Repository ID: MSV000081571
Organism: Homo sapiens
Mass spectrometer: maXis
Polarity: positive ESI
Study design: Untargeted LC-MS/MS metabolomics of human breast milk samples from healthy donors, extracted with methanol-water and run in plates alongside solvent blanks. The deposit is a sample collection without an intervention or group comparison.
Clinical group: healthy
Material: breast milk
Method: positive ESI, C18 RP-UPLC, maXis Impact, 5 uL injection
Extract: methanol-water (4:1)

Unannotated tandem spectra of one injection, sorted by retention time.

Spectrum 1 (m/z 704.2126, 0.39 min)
145.0487 = 5; 163.0597 = 15; 272.0646 = 2; 325.1122 = 5; 353.0909 = 6; 362.0961 = 34; 363.1002 = 2; 365.1051 = 100; 366.1099 = 7

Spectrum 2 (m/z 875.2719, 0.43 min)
353.0902 = 4; 362.0966 = 100; 363.0986 = 7; 533.1556 = 13; 533.6524 = 5

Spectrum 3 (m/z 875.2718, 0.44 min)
353.0898 = 3; 362.0962 = 100; 363.0989 = 6; 533.1575 = 13; 533.6529 = 5

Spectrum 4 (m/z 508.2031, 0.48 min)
91.0385 = 2; 95.0635 = 2; 103.0521 = 2; 107.0482 = 4; 120.0807 = 100; 121.0825 = 6; 138.0498 = 3; 145.0701 = 3; 149.0612 = 7; 163.0572 = 6; 166.0863 = 65; 167.0880 = 3; 168.0974 = 2; 182.0277 = 3; 185.0404 = 5; 186.0817 = 2; 344.0917 = 2; 365.1075 = 20; 451.1379 = 2

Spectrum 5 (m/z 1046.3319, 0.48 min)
163.0600 = 4; 325.1115 = 4; 343.1235 = 5; 344.1233 = 2; 362.0959 = 100; 363.0997 = 8; 364.0861 = 3; 365.1033 = 14; 366.1411 = 3; 533.1539 = 43; 533.6553 = 15; 534.1569 = 5

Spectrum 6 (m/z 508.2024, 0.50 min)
93.0423 = 3; 107.0531 = 4; 120.0805 = 100; 121.0845 = 15; 122.0983 = 3; 127.0395 = 4; 131.0490 = 6; 146.0458 = 2; 149.0593 = 7; 164.0178 = 3; 166.0861 = 84; 167.0903 = 4; 174.0390 = 3; 184.0681 = 2; 200.0400 = 2; 204.0844 = 5; 216.9807 = 3; 261.0231 = 3; 263.0592 = 3; 264.0700 = 5; 269.0902 = 2; 279.0414 = 2; 289.0079 = 2; 305.0763 = 2; 344.0906 = 3; 365.1061 = 38; 366.1326 = 2; 435.1185 = 2

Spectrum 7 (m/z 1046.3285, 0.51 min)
163.0616 = 4; 325.1135 = 5; 343.1253 = 3; 362.0971 = 100; 363.0990 = 9; 365.1048 = 14; 366.1375 = 2; 533.1542 = 43; 533.6567 = 18; 534.1570 = 8

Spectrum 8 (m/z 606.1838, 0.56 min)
97.0272 = 7; 138.0521 = 10; 148.0628 = 7; 183.0361 = 11; 191.0379 = 24; 191.0980 = 7; 200.0442 = 17; 245.0492 = 7; 246.0610 = 7; 261.0346 = 10; 263.0569 = 9; 264.0717 = 14; 272.0636 = 31; 277.0047 = 6; 281.0669 = 43; 304.0990 = 6; 321.0455 = 18; 337.1023 = 8; 344.0866 = 12; 353.0915 = 32; 362.0974 = 100; 363.0665 = 6; 363.0952 = 13; 365.1011 = 10; 381.0648 = 7; 427.0801 = 9; 435.1267 = 41; 436.1272 = 12

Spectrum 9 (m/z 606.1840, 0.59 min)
86.0299 = 4; 97.0280 = 5; 170.0350 = 12; 182.0326 = 5; 191.0420 = 11; 192.0430 = 5; 200.0461 = 23; 261.0253 = 9; 263.0587 = 14; 264.0713 = 29; 272.0655 = 28; 273.0736 = 7; 276.9952 = 5; 281.0709 = 5; 282.0731 = 6; 302.0816 = 6; 324.0515 = 5; 344.0807 = 5; 345.0852 = 8; 353.0919 = 35; 362.0976 = 100; 363.0983 = 9; 365.1039 = 17; 388.1255 = 4; 426.1203 = 9; 435.1237 = 53; 483.1089 = 5; 603.1982 = 5

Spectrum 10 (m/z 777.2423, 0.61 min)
174.9692 = 5; 191.0410 = 6; 200.0444 = 3; 234.9858 = 3; 263.0582 = 3; 264.0653 = 14; 272.0692 = 8; 274.1068 = 3; 276.9990 = 15; 291.0296 = 5; 325.1089 = 3; 337.0289 = 4; 344.0861 = 3; 353.0882 = 9; 354.1034 = 3; 362.0958 = 100; 363.0982 = 18; 397.0412 = 10; 426.1210 = 5; 433.0204 = 11; 434.0408 = 3; 434.7547 = 3; 435.0109 = 15; 435.1248 = 89; 435.7051 = 3; 436.0161 = 3; 436.1281 = 13; 619.1313 = 4

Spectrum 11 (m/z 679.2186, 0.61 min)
337.1031 = 15; 365.1044 = 100; 366.1081 = 18; 622.0241 = 3

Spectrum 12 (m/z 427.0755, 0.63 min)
110.9823 = 4; 116.9873 = 8; 136.9885 = 5; 158.9941 = 9; 170.9948 = 5; 173.0127 = 5; 177.0041 = 8; 179.0222 = 7; 185.0118 = 7; 189.0046 = 9; 191.0382 = 9; 195.0157 = 11; 201.0111 = 6; 203.0222 = 10; 207.0168 = 11; 219.0164 = 18; 237.0273 = 10; 261.0283 = 48; 261.0666 = 5; 263.0370 = 7; 272.0653 = 5; 279.0373 = 100; 280.0374 = 8; 283.1161 = 5; 297.0515 = 5; 321.0400 = 7; 355.2002 = 5; 363.0659 = 5

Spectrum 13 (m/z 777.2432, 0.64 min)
97.0271 = 3; 191.0369 = 4; 209.0455 = 3; 210.9727 = 4; 252.9533 = 4; 264.0649 = 9; 272.0637 = 10; 273.0708 = 12; 277.0002 = 9; 281.0734 = 7; 337.0209 = 6; 345.0945 = 4; 353.0948 = 8; 362.0967 = 84; 365.0966 = 5; 366.1414 = 3; 379.0197 = 4; 397.0457 = 23; 426.1208 = 3; 433.0176 = 16; 434.0234 = 7; 435.0065 = 7; 435.1253 = 100; 436.1244 = 11; 437.1250 = 6; 458.1403 = 3; 603.1288 = 4; 619.1101 = 3

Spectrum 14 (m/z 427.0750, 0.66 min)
116.9849 = 7; 124.9907 = 6; 147.0353 = 5; 152.9862 = 7; 158.9957 = 7; 170.0343 = 4; 170.9956 = 13; 174.9994 = 5; 177.0053 = 10; 185.0112 = 12; 189.0053 = 8; 191.0305 = 7; 203.0268 = 6; 219.0139 = 16; 237.0287 = 13; 243.0497 = 4; 245.0531 = 4; 255.0369 = 11; 258.0614 = 5; 261.0262 = 64; 262.0294 = 9; 279.0382 = 100; 280.0374 = 6; 297.0528 = 7; 307.0281 = 4; 321.0423 = 5; 331.0563 = 4; 362.0989 = 6

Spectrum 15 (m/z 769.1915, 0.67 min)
163.0605 = 5; 261.0302 = 19; 272.0657 = 6; 273.0816 = 12; 279.0359 = 28; 281.0449 = 6; 297.0783 = 6; 307.0376 = 7; 321.0499 = 49; 321.1454 = 6; 322.0567 = 6; 353.2023 = 7; 365.1154 = 22; 366.1040 = 12; 367.0481 = 12; 370.0333 = 6; 381.0694 = 6; 393.0713 = 6; 399.0233 = 7; 427.0750 = 44; 430.0560 = 10; 483.1050 = 100; 483.2350 = 7; 484.1078 = 31; 506.1028 = 6; 603.1456 = 40; 604.1436 = 6; 622.0352 = 16

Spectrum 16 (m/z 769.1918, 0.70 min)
130.0485 = 9; 168.0855 = 6; 261.0277 = 28; 264.0717 = 6; 279.0368 = 35; 295.0091 = 6; 307.0317 = 11; 321.0538 = 38; 325.0308 = 8; 365.1133 = 25; 366.0725 = 8; 366.1154 = 6; 393.0666 = 9; 397.6636 = 7; 410.0065 = 6; 425.0591 = 7; 426.0783 = 7; 427.0784 = 38; 427.1646 = 6; 428.0714 = 8; 429.0838 = 9; 440.4968 = 6; 450.9282 = 7; 465.0308 = 6; 483.1042 = 100; 484.1165 = 10; 603.1417 = 32; 622.0277 = 23

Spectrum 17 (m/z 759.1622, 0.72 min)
207.0159 = 6; 219.0396 = 7; 261.0273 = 28; 279.0408 = 45; 297.0413 = 11; 309.9984 = 8; 321.0499 = 43; 321.1216 = 7; 322.0515 = 15; 343.0313 = 7; 368.0232 = 7; 393.1409 = 6; 397.0640 = 7; 417.0457 = 39; 419.0477 = 22; 435.0595 = 73; 435.1385 = 6; 436.0630 = 7; 437.0505 = 30; 444.0679 = 15; 448.4813 = 6; 459.0445 = 6; 468.9612 = 7; 483.0995 = 100; 484.1050 = 11; 503.5898 = 6; 555.0369 = 7; 603.1422 = 54

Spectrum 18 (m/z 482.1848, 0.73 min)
85.0313 = 7; 140.0671 = 100; 160.9890 = 6; 167.0180 = 5; 172.9860 = 5; 175.0187 = 8; 177.0097 = 4; 187.0168 = 4; 189.0136 = 4; 191.0343 = 11; 203.9917 = 4; 205.0385 = 6; 215.0243 = 6; 219.0205 = 5; 225.0311 = 6; 239.0232 = 5; 248.0076 = 5; 252.9721 = 6; 264.0751 = 5; 279.0355 = 7; 279.0822 = 8; 286.9193 = 4; 323.0743 = 6; 365.1054 = 11; 366.1097 = 7; 367.0987 = 4; 383.1093 = 4; 394.0866 = 6

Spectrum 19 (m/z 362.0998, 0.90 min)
105.0331 = 71; 140.9898 = 41; 145.0477 = 100; 152.0601 = 49; 163.0814 = 41; 170.0574 = 38; 189.0040 = 44; 191.0378 = 62; 204.9722 = 52; 242.9218 = 38; 254.9297 = 41; 260.9979 = 38; 265.0194 = 37; 273.8454 = 46; 280.0364 = 45; 310.0344 = 43; 332.2193 = 51

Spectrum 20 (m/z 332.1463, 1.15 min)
105.0294 = 22; 106.0406 = 5; 149.0580 = 100; 165.0434 = 5; 194.9434 = 6; 206.9946 = 6; 217.0721 = 6; 235.0195 = 7; 242.8457 = 5; 247.0824 = 7; 267.1635 = 6; 275.1515 = 12; 303.1836 = 5; 303.8021 = 6; 306.1958 = 7; 313.2062 = 9; 330.2021 = 5

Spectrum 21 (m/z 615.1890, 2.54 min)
105.0340 = 5; 204.9252 = 2; 242.0326 = 4; 267.0500 = 3; 290.9590 = 2; 301.0734 = 18; 302.0770 = 5; 308.9192 = 3; 318.1530 = 3; 323.0530 = 3; 335.1919 = 3; 337.1052 = 100; 338.1099 = 28; 339.1034 = 3; 352.8545 = 3; 375.4359 = 4; 382.9861 = 2; 393.0457 = 3; 413.2461 = 3; 421.0024 = 3; 433.1313 = 3; 439.3999 = 3; 482.1690 = 3; 507.0279 = 3; 515.1265 = 2; 535.0876 = 3; 559.0544 = 2; 600.1542 = 2

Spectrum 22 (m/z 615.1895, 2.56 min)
97.9897 = 2; 226.0185 = 2; 267.9948 = 3; 279.0950 = 2; 292.0003 = 3; 301.0728 = 26; 302.0720 = 3; 334.2072 = 2; 337.1033 = 100; 338.1094 = 24; 339.1155 = 3; 345.0305 = 4; 357.2666 = 2; 371.0661 = 4; 380.9577 = 3; 422.9894 = 2; 459.2370 = 3; 493.1822 = 3

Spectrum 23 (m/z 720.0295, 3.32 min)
129.1032 = 17; 157.1028 = 27; 175.1190 = 43; 183.1477 = 100; 211.1407 = 19; 217.0828 = 27; 282.7012 = 20; 340.1857 = 27; 410.2853 = 17; 431.2968 = 31; 434.5091 = 23; 442.1964 = 17; 482.9384 = 17; 513.2875 = 17; 540.5311 = 24; 570.2654 = 17; 575.9537 = 17; 576.2544 = 36; 588.0032 = 18; 588.6830 = 19; 589.3583 = 17; 591.2690 = 25; 622.0219 = 36; 635.3918 = 21; 672.7128 = 18; 692.7234 = 34; 715.7260 = 27; 716.0588 = 21

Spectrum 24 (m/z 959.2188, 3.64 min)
155.1505 = 5; 183.1501 = 13; 185.1271 = 5; 189.1263 = 10; 197.1334 = 4; 211.1442 = 33; 244.1495 = 4; 286.1767 = 100; 286.2313 = 5; 287.1786 = 19; 306.1203 = 4; 337.1093 = 5; 536.3574 = 5; 578.7885 = 4; 620.9578 = 4; 672.8146 = 4; 722.3380 = 5; 738.3146 = 4; 787.8502 = 9; 788.8441 = 5; 791.3416 = 5; 795.7769 = 4; 827.3695 = 4; 859.6516 = 5; 879.3498 = 4; 912.4401 = 4; 946.4380 = 4; 950.2531 = 4

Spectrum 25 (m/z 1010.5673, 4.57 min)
136.0741 = 44; 143.1171 = 47; 169.1335 = 64; 183.1511 = 62; 197.1282 = 32; 205.1191 = 58; 211.1445 = 51; 230.1141 = 45; 252.1115 = 56; 268.1662 = 33; 280.1669 = 79; 282.1818 = 48; 298.1750 = 60; 325.1898 = 100; 396.2256 = 84; 426.2339 = 43; 448.2329 = 50; 509.3093 = 79; 572.3242 = 92; 572.8307 = 45; 573.3386 = 33; 622.3922 = 45; 679.4111 = 33; 729.4016 = 50; 740.3714 = 30; 862.4788 = 64; 863.4797 = 49; 933.5114 = 34

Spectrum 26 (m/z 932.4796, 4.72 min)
115.0843 = 23; 169.0994 = 19; 183.1475 = 43; 185.1012 = 14; 197.1285 = 18; 198.1230 = 13; 199.1513 = 13; 211.1433 = 18; 217.1320 = 28; 226.1189 = 100; 231.1245 = 14; 245.1297 = 34; 268.1649 = 23; 318.1519 = 21; 324.2242 = 17; 340.1573 = 25; 340.1967 = 22; 344.1935 = 17; 367.2371 = 16; 424.2580 = 16; 452.2162 = 16; 474.2472 = 13; 480.3100 = 18; 578.2955 = 12; 579.2972 = 15; 889.5428 = 24; 917.4966 = 13; 924.9773 = 14

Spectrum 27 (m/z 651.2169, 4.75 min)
136.0796 = 6; 165.0282 = 6; 222.9607 = 5; 226.9514 = 6; 247.0891 = 7; 251.0756 = 5; 268.1661 = 5; 337.1055 = 100; 338.1084 = 25; 338.2114 = 7; 350.1787 = 6; 366.1089 = 7; 390.9195 = 7; 397.9299 = 6; 399.1053 = 6; 420.6573 = 6; 424.4928 = 6; 424.8767 = 6; 482.9467 = 6; 486.9194 = 6; 497.3536 = 8; 515.8716 = 9; 518.1040 = 7; 546.5129 = 6; 555.9042 = 6; 602.0383 = 7; 622.0242 = 7; 625.5378 = 11

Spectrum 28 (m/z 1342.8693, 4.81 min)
183.1481 = 66; 211.1423 = 59; 217.1368 = 37; 226.1188 = 93; 233.1284 = 35; 268.1657 = 71; 282.1796 = 35; 318.1433 = 72; 340.1616 = 56; 367.2321 = 51; 410.2408 = 77; 437.2188 = 49; 453.2450 = 92; 465.2100 = 69; 473.2356 = 43; 550.3018 = 44; 566.3302 = 70; 578.2970 = 64; 584.3075 = 100; 584.8100 = 46; 677.3973 = 37; 682.3648 = 66; 682.8599 = 45; 776.4592 = 62; 889.5440 = 37; 890.5399 = 35; 942.4948 = 36; 1167.6018 = 81

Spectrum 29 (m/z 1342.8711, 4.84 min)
169.1316 = 32; 211.1443 = 51; 226.1205 = 76; 233.1306 = 39; 244.1660 = 86; 245.1255 = 32; 268.1672 = 52; 282.1797 = 40; 318.1434 = 72; 340.1620 = 72; 367.2344 = 79; 410.2422 = 100; 437.2202 = 42; 453.2427 = 61; 465.2159 = 38; 473.2431 = 61; 550.2954 = 33; 566.3329 = 75; 578.2971 = 47; 584.3138 = 83; 584.8134 = 36; 600.2758 = 32; 682.3654 = 70; 682.8704 = 33; 738.9054 = 36; 776.4672 = 31; 889.5440 = 41; 1167.6124 = 51

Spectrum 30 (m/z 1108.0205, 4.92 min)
129.0995 = 5; 183.1490 = 7; 211.1429 = 8; 226.1180 = 53; 227.1200 = 11; 230.1151 = 5; 231.0983 = 7; 257.1267 = 7; 323.1700 = 6; 327.1774 = 9; 328.1463 = 6; 339.2061 = 6; 345.1768 = 100; 346.1805 = 24; 408.2579 = 9; 436.2556 = 41; 437.2655 = 11; 438.2711 = 5; 470.2349 = 5; 487.2863 = 5; 555.3143 = 16; 556.3127 = 9; 598.3041 = 7; 640.3823 = 5; 780.4271 = 27; 781.4276 = 6; 881.5463 = 5; 1016.0867 = 5
